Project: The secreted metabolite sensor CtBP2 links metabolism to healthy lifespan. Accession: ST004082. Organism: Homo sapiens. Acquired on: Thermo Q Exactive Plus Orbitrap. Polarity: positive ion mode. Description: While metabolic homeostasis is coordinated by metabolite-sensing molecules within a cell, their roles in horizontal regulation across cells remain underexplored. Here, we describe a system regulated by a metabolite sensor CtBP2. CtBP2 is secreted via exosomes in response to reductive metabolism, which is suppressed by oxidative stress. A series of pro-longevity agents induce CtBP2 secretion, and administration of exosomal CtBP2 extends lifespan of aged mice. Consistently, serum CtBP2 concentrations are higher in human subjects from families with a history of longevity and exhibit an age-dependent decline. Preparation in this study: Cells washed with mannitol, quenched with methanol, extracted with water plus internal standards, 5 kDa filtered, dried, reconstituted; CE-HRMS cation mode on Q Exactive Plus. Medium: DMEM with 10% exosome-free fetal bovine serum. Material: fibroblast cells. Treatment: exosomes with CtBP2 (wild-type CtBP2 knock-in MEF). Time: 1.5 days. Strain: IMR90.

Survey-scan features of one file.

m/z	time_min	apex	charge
166.086	8.49	5.0e6	-
769.080	8.49	2.4e5	1
148.066	8.49	1.8e5	-
144.078	8.49	1.7e5	-
152.210	8.49	1.7e5	-
148.064	8.50	7.8e5	-
132.076	8.50	6.5e5	-
120.081	8.50	6.1e5	-
148.039	8.50	3.8e5	1
209.059	8.50	1.6e5	-
263.123	8.51	2.8e5	1
167.089	8.52	4.7e6	1
313.139	8.53	4.0e5	1
176.103	8.54	2.9e5	1
166.086	8.55	4.6e7	1
65.060	8.55	4.5e5	-
120.081	8.56	3.6e6	1
167.089	8.56	4.7e6	1
331.164	8.56	1.0e6	1
103.054	8.56	2.8e5	1
147.076	8.57	9.8e5	-
166.090	8.57	3.3e5	1
149.064	8.57	2.3e5	-
120.081	8.58	2.7e6	1
166.053	8.61	2.6e5	-
149.064	8.61	2.0e5	-
132.077	8.62	6.1e5	-
147.076	8.64	6.1e5	-
132.077	8.64	6.0e5	-
274.201	8.65	1.8e5	1
130.050	8.67	1.8e5	-
118.086	8.70	4.5e6	1
235.165	8.70	6.8e5	-
118.086	8.71	6.3e6	1
182.081	8.71	6.4e5	-
118.086	8.73	8.9e6	1
235.165	8.73	1.0e6	1
183.084	8.73	4.9e5	-
118.086	8.74	8.1e6	1
136.075	8.74	2.4e5	-
118.086	8.75	7.0e6	1
136.075	8.76	1.2e6	1
182.081	8.77	4.1e7	1
183.084	8.77	4.1e6	1
165.054	8.77	1.5e6	1
123.044	8.77	3.3e5	1
363.154	8.78	2.0e6	1
65.060	8.81	4.4e5	1
148.060	8.82	8.7e5	-
147.076	8.82	2.6e5	-
116.070	8.82	1.5e5	-
132.077	8.88	6.4e5	-
132.077	8.92	5.9e5	-
469.202	8.96	1.6e5	1
148.060	8.97	5.4e5	-
166.053	8.99	2.5e5	-
88.039	9.00	2.9e5	-
116.034	9.00	1.9e5	-
134.044	9.02	2.1e7	1
74.024	9.02	1.6e5	1
267.082	9.03	1.0e6	1
116.034	9.03	4.5e5	1
65.060	9.03	2.5e5	1
134.044	9.04	1.8e7	1
134.045	9.05	1.5e7	-
88.039	9.05	6.0e5	1
132.077	9.06	6.4e5	-
118.086	9.09	1.5e5	-
166.053	9.12	2.7e5	-
132.077	9.13	5.7e5	-
166.053	9.14	4.6e5	-
134.045	9.15	3.2e5	-
182.081	9.15	1.6e5	-
118.086	9.15	1.5e5	-
132.077	9.19	6.1e5	-
166.053	9.24	3.0e5	-
132.077	9.33	7.5e5	-
191.066	9.33	2.9e5	1
182.048	9.33	9.2e5	1
132.065	9.34	2.7e6	1
307.083	9.36	1.9e5	-
205.082	9.36	1.5e5	1
307.083	9.45	3.4e7	2
613.158	9.45	2.9e6	1
308.081	9.45	2.7e6	2
65.060	9.45	4.0e5	-
308.090	9.47	2.0e6	1
132.077	9.47	7.5e5	-
276.118	9.48	4.5e5	1
243.074	9.52	3.1e5	1
132.077	9.53	8.1e5	-
178.071	9.53	1.8e5	1
132.077	9.65	8.0e5	-
132.077	9.75	8.0e5	-
132.077	9.82	7.8e5	-
132.077	9.86	7.7e5	-
247.129	9.86	2.1e5	1
367.149	9.91	4.8e5	1
266.123	9.91	3.4e5	-
132.077	9.94	7.8e5	-
266.123	9.94	5.6e5	1
205.082	9.98	1.9e5	1
261.144	10.01	2.1e5	1
132.077	10.09	7.5e5	-
132.077	10.13	7.5e5	-
336.140	10.13	4.6e5	1
277.103	10.18	1.8e5	1
308.091	10.19	2.7e5	-
132.077	10.23	7.4e5	-
290.134	10.27	2.3e5	-
308.090	10.28	5.9e7	1
65.060	10.28	5.5e5	1
615.174	10.28	2.1e6	1
309.088	10.28	3.5e5	-
276.118	10.31	5.3e5	1
132.077	10.34	7.0e5	-
132.077	10.38	7.4e5	-
322.106	10.38	5.7e5	1
306.129	10.39	7.2e5	1
132.077	10.41	8.0e5	-
132.077	10.41	7.5e5	-
268.102	10.45	2.7e5	1
338.101	10.49	7.7e5	1
389.131	10.49	2.3e5	1
132.077	10.55	6.6e5	-
132.076	10.57	6.3e5	-
282.118	10.61	2.5e5	1
309.129	10.62	1.5e5	1
388.109	10.77	1.7e5	2
132.077	10.80	6.6e5	-
134.027	10.84	2.0e5	-
134.027	10.89	9.7e5	1
134.027	10.91	8.7e5	1
482.197	10.92	1.3e6	1
428.176	10.95	4.1e5	1
132.077	11.03	5.4e5	-
414.160	11.07	2.2e5	1
132.077	11.21	6.6e5	-
132.077	11.28	9.1e5	-
132.077	11.31	9.3e5	1
150.969	11.37	2.8e5	-
132.077	11.40	7.8e5	-
424.102	11.43	5.1e5	1
132.077	11.53	5.2e5	-
309.129	11.56	1.9e5	1
310.113	11.69	2.1e5	1
132.077	11.86	4.4e5	-
132.077	11.94	4.3e5	-
132.077	11.95	4.3e5	-
132.077	12.07	4.3e5	-
194.048	12.08	2.9e5	-
132.077	12.10	4.8e5	-
194.048	12.12	2.0e6	-
132.077	12.16	5.1e5	-
194.048	12.18	3.7e6	1
387.088	12.18	2.6e5	1
132.077	12.19	5.2e5	-
150.969	12.22	3.6e5	-
505.195	12.40	1.0e6	2
132.077	12.43	4.3e5	-
150.969	12.57	1.9e5	-
132.077	12.62	4.3e5	-
132.077	12.73	4.3e5	-
132.077	12.82	4.1e5	-
132.077	12.95	4.2e5	-
132.077	13.05	4.1e5	-
132.077	13.09	3.8e5	-
132.077	13.14	4.1e5	-
132.077	13.19	4.0e5	-
132.077	13.25	3.8e5	-
132.077	13.27	4.0e5	-
132.077	13.31	4.0e5	-
150.969	13.37	2.6e5	-
132.077	13.57	3.9e5	-
150.969	13.59	2.2e5	-
132.077	13.62	3.8e5	-
132.077	13.72	3.9e5	-
132.077	13.74	3.9e5	-
110.027	13.85	1.8e5	-
110.027	13.86	4.1e5	-
132.077	13.87	3.9e5	-
110.027	13.90	1.4e6	-
110.027	13.91	2.7e6	1
132.077	13.92	4.2e5	-
110.027	13.92	2.3e6	1
110.027	13.95	2.9e6	1
110.027	13.99	3.0e6	1
132.077	14.10	3.8e5	-
132.077	14.20	3.8e5	-
132.077	14.25	3.8e5	-
132.077	14.39	3.6e5	-
150.969	14.41	2.4e5	-
132.077	14.47	3.7e5	-
132.077	14.50	3.4e5	-
132.077	14.50	3.6e5	-
659.985	14.52	2.5e5	1
132.077	14.60	3.6e5	-
150.969	14.63	1.7e5	-
132.077	14.81	3.6e5	-
622.029	14.94	1.0e6	-
132.077	14.95	3.5e5	-
132.077	15.01	3.6e5	-
132.077	15.03	3.4e5	-
132.077	15.06	3.6e5	-
150.969	15.25	2.3e5	1
132.077	15.27	3.4e5	-
132.077	15.32	3.4e5	-
132.077	15.39	3.4e5	-
132.077	15.45	3.4e5	-
132.077	15.62	3.3e5	-
659.984	15.64	1.8e5	1
142.026	15.71	2.2e5	-
150.969	15.73	2.2e5	1
132.077	15.76	3.5e5	-
142.026	15.78	6.6e5	1
132.077	15.79	3.7e5	-
142.026	15.80	6.6e5	1
132.077	15.83	3.7e5	-
348.070	15.83	2.4e5	1
132.077	15.89	3.4e5	-
184.073	15.90	2.3e5	-
132.077	15.90	3.4e5	-
184.073	15.92	1.3e6	-
184.073	15.95	3.3e6	1
184.073	16.01	1.1e7	1
156.042	16.03	1.7e5	-
550.205	16.04	5.4e5	1
65.060	16.05	2.5e5	-
184.073	16.06	1.6e7	-
367.138	16.06	2.6e6	1
185.076	16.09	8.2e5	1
185.076	16.11	6.2e5	-
150.969	16.14	1.6e5	-
132.077	16.22	3.2e5	-
147.076	16.23	1.6e5	1
132.077	16.25	3.3e5	-
324.058	16.26	3.5e5	1
132.077	16.30	3.1e5	-
132.077	16.36	3.1e5	-
132.077	16.49	3.1e5	-
622.029	16.51	1.0e6	-
132.077	16.56	3.1e5	-
150.969	16.65	1.7e5	1
132.077	16.67	3.0e5	-
332.561	16.82	5.6e5	-
132.077	16.84	3.1e5	-
132.077	16.88	3.2e5	-
150.969	16.91	1.6e5	-
132.077	16.95	3.0e5	-
258.110	16.98	1.2e6	-
216.063	17.10	2.5e6	1
258.110	17.12	7.8e6	1
473.165	17.12	2.2e5	1
515.212	17.13	8.0e5	1
65.060	17.16	2.0e5	-
664.116	17.17	3.2e5	1
332.561	17.19	1.8e6	2
183.086	17.24	1.8e5	-
165.075	17.31	1.4e6	1
129.054	17.31	3.7e5	-
183.086	17.31	1.6e7	-
132.076	17.32	3.6e5	-
129.054	17.34	1.1e6	-
392.124	17.34	4.0e5	2
301.085	17.34	2.6e5	2
99.044	17.34	2.3e5	-
85.028	17.34	2.1e5	-
200.112	17.35	1.1e6	-
111.044	17.35	4.2e5	-
165.075	17.37	5.8e6	-
147.065	17.37	2.0e6	-
423.601	17.37	2.2e5	1
99.044	17.37	4.7e5	-
83.049	17.37	3.7e5	-
452.321	17.38	2.3e5	1
65.060	17.39	5.3e5	-
166.079	17.39	4.4e5	-
87.044	17.39	1.8e5	-
185.090	17.40	8.8e5	-
147.065	17.41	3.1e6	1
111.044	17.41	9.0e5	-
83.049	17.41	5.7e5	-
61.028	17.41	1.7e5	-
165.075	17.42	8.9e6	-
308.100	17.42	1.3e6	1
85.028	17.43	4.5e5	-
365.155	17.43	2.3e5	-
87.044	17.43	2.3e5	-
75.044	17.43	2.0e5	-
221.042	17.44	7.6e6	-
387.146	17.44	3.1e6	1
376.149	17.44	2.4e6	-
205.068	17.44	1.4e6	-
285.110	17.44	1.4e6	-
384.137	17.44	3.3e5	-
293.099	17.44	1.7e5	-
365.152	17.44	6.6e5	-
365.082	17.44	1.8e5	-
365.186	17.44	1.6e5	-
365.145	17.44	1.6e5	-
126.022	17.44	1.5e5	-
192.138	17.45	1.0e6	1
61.028	17.45	2.2e5	-
183.086	17.46	1.0e8	1
435.294	17.46	8.2e5	1
83.049	17.46	7.5e5	1
99.044	17.46	7.3e5	-
85.028	17.46	5.1e5	-
368.171	17.46	3.3e5	1
365.180	17.46	3.1e5	-
147.065	17.47	3.8e6	-
193.070	17.47	2.3e5	1
69.033	17.49	8.1e5	-
175.060	17.49	3.6e5	-
81.033	17.49	1.5e5	-
183.086	17.50	1.1e8	1
365.164	17.50	1.0e8	1
165.075	17.50	1.2e7	-
111.044	17.50	1.2e6	-
129.054	17.50	3.2e6	1
93.055	17.50	8.1e5	1
87.044	17.50	3.0e5	-
148.068	17.50	2.7e5	-
117.054	17.50	1.7e5	-
75.044	17.52	2.9e5	-
61.028	17.52	2.3e5	-
83.049	17.53	6.7e5	-
111.044	17.55	1.1e6	1
221.042	17.56	2.8e5	-
87.044	17.56	2.8e5	-
185.101	17.56	2.4e5	-
183.059	17.56	1.5e5	-
183.114	17.56	2.1e5	-
165.072	17.56	1.6e5	-
83.049	17.57	7.5e5	-
183.058	17.57	2.2e5	-
221.042	17.59	3.3e5	-
332.561	17.59	3.1e5	2
183.082	17.60	7.9e5	-
87.044	17.60	3.1e5	-
147.065	17.61	3.7e6	1
129.054	17.61	3.2e6	-
69.033	17.61	8.5e5	-
166.079	17.61	7.6e5	-
83.049	17.61	7.1e5	-
365.176	17.61	6.7e5	1
365.174	17.61	6.3e5	1
69.033	17.63	7.1e5	-
61.028	17.63	1.8e5	-
183.082	17.64	7.5e5	-
99.044	17.64	6.5e5	1
85.028	17.64	5.2e5	-
183.091	17.65	3.9e5	1
183.094	17.65	1.9e5	1
175.060	17.65	1.9e5	1
365.152	17.67	5.1e5	-
185.090	17.68	1.0e6	-
166.079	17.68	4.9e5	-
365.155	17.69	2.9e5	-
220.118	17.70	5.1e6	1
99.044	17.71	2.8e5	-
192.086	17.71	2.5e5	-
200.112	17.72	1.6e6	1
221.042	17.72	9.0e5	1
387.146	17.72	8.2e5	1
65.060	17.72	4.5e5	-
205.068	17.72	2.7e5	1
166.079	17.72	2.6e5	-
285.110	17.72	1.7e5	-
132.076	17.74	3.4e5	-
65.060	17.75	4.7e5	1
185.091	17.78	1.9e5	-
129.054	17.79	5.3e5	-
392.124	17.80	4.0e5	1
301.085	17.80	3.3e5	2
210.046	17.80	1.7e5	-
132.076	17.85	3.5e5	-
132.076	17.96	3.3e5	-
165.075	17.97	8.1e5	-
147.065	17.97	2.8e5	-
150.969	17.97	2.2e5	-
283.010	17.97	2.0e5	1
91.039	18.01	2.0e5	-
147.065	18.01	1.9e5	-
113.021	18.07	2.3e5	1
181.070	18.08	2.7e5	1
132.065	18.08	2.4e5	1
113.021	18.09	2.2e5	1
91.039	18.10	4.2e5	-
91.039	18.13	3.8e5	-
183.086	18.37	4.4e5	-
219.097	18.37	1.8e5	1
148.060	18.38	3.4e5	-
148.060	18.42	3.9e5	1
132.077	18.47	4.0e5	-
132.077	18.50	4.5e5	-
132.077	18.53	4.6e5	-
132.077	18.64	4.9e5	-
135.028	18.72	2.0e5	-
132.077	18.73	6.7e5	-
